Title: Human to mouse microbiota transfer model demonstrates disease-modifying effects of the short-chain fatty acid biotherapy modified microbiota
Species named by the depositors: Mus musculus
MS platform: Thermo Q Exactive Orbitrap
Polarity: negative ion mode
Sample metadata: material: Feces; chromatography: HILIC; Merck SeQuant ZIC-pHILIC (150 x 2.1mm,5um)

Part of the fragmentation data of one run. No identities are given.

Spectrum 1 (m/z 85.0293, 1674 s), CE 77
68.9559[9999]
85.0293[2028]

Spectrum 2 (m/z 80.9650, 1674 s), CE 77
80.9650[9999]
61.9880[387]
66.0094[317]

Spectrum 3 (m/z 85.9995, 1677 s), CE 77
68.9559[9999]
85.9994[5185]
81.9466[619]
81.0556[511]

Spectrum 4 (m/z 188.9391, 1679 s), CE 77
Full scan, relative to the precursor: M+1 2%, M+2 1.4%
59.9849[9999]
56.9954[7963]
188.9391[2824]
114.9648[287]
92.0637[286]
100.9853[216]
60.9882[206]

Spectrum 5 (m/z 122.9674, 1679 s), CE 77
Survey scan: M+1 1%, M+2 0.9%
59.9849[9999]
56.9953[5219]
108.0215[1457]
82.9538[716]
94.0296[626]
61.9879[531]
60.9928[404]
82.0233[388]
81.0455[379]

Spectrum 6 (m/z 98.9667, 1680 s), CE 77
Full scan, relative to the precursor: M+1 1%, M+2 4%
60.0086[9999]
60.9928[7183]
58.0292[4577]
75.0789[4127]
73.9257[3767]

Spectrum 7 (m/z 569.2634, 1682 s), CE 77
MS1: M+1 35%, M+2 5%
116.9284[9999]
99.9257[5317]
117.9285[1023]
100.9258[486]

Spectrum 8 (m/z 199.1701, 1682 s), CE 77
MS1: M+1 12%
199.1702[9999]
79.9570[282]
91.6410[222]
99.6221[219]
135.0450[213]
169.7753[212]
73.5724[204]

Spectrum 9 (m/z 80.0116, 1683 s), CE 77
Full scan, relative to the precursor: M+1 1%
61.9880[9999]
63.9620[7793]
70.0771[4560]
60.9926[4452]

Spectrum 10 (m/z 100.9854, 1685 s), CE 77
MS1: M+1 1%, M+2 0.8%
56.9953[9999]
60.9927[7543]
61.9879[1423]
71.0111[282]

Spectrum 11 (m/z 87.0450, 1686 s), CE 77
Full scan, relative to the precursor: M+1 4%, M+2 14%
87.0449[9999]
85.9994[5790]
87.0084[1161]
87.0031[884]
86.0248[834]

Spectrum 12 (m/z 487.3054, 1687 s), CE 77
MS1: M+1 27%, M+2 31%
61.9880[9999]
96.9602[7992]
258.3095[7851]
123.9965[7040]
69.9009[6313]
60.9926[6030]

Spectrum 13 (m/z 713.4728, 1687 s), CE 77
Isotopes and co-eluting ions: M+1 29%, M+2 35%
92.0680[9999]
92.0616[5102]
544.8846[3183]
363.3276[3112]
460.1545[3078]
364.2061[2922]
192.1120[2868]
258.8560[2729]
376.3751[2693]
563.3802[2590]

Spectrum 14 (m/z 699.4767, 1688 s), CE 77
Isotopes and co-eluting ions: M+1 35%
473.3090[9999]
389.2518[6860]
81.0344[6259]
83.0499[5414]
247.1413[4316]
699.4744[3698]
218.0063[3506]
324.2618[3237]
185.0244[3112]
278.7487[3034]
64.0647[3003]
117.8962[2922]
54.0631[2634]

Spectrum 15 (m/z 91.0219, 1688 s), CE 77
74.9905[9999]
75.9619[5029]
59.9669[4172]
91.0219[2854]
59.0134[1467]
65.0140[736]
72.9928[443]
75.9900[366]
56.9336[285]
61.9932[268]

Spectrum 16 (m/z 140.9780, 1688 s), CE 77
78.9186[9999]
74.9935[6899]
56.9954[5288]
79.9570[2470]
59.9847[1528]
60.9926[1316]
75.9943[1252]
85.0298[1158]
52.0428[833]

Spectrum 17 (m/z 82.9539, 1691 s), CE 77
82.9539[9999]
66.9589[1592]

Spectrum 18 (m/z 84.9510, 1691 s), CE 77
84.9510[9999]
68.9559[1857]

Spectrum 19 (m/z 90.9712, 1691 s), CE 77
74.9905[9999]
90.9712[7485]
75.9619[6337]
59.9668[4087]
59.0134[1461]
65.0141[887]
75.9900[415]
62.8955[393]

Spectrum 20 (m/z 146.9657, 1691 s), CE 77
61.9880[9999]
79.9571[375]

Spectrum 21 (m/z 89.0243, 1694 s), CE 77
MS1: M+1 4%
89.0242[9999]
59.0134[2401]
69.0096[1425]

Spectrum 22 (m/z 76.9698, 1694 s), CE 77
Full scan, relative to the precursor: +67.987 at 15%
76.9698[9999]
59.9668[793]
59.9848[384]
53.1539[183]
53.6731[168]
51.9780[166]

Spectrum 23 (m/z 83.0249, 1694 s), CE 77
66.9589[9999]
83.0247[496]

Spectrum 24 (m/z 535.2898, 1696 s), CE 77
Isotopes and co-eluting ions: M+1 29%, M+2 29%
82.9539[9999]
66.9589[833]
80.9166[356]

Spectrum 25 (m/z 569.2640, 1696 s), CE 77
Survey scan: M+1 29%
116.9284[9999]
99.9257[5839]
117.9284[940]
100.9258[449]
61.9880[276]
492.5138[269]
106.9225[224]
243.1343[203]

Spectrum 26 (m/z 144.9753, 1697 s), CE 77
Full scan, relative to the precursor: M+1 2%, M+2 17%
56.9954[9999]
60.9927[3296]
61.9879[2863]
99.9255[1427]
79.9570[1249]
82.9540[1010]
100.9855[836]
92.0682[458]
92.0631[424]
102.0559[373]
85.8665[302]

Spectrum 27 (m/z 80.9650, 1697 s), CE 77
80.9650[9999]
61.9880[1458]
63.9621[391]
69.0070[313]

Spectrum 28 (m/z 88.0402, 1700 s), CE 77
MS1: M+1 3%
88.0403[9999]
50.8298[371]
68.8632[365]
69.4149[358]

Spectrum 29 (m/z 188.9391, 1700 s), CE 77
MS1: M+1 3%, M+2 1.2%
59.9849[9999]
56.9954[8368]
188.9389[2549]
82.9539[655]
79.9571[427]
114.9647[404]
162.9601[221]

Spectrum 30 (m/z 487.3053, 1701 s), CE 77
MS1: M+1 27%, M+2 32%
96.9599[9999]
61.9879[7275]
92.0661[5746]
274.0242[4118]
172.0854[3818]
78.9595[3735]
224.8052[3679]
79.0713[3523]
79.9572[3430]
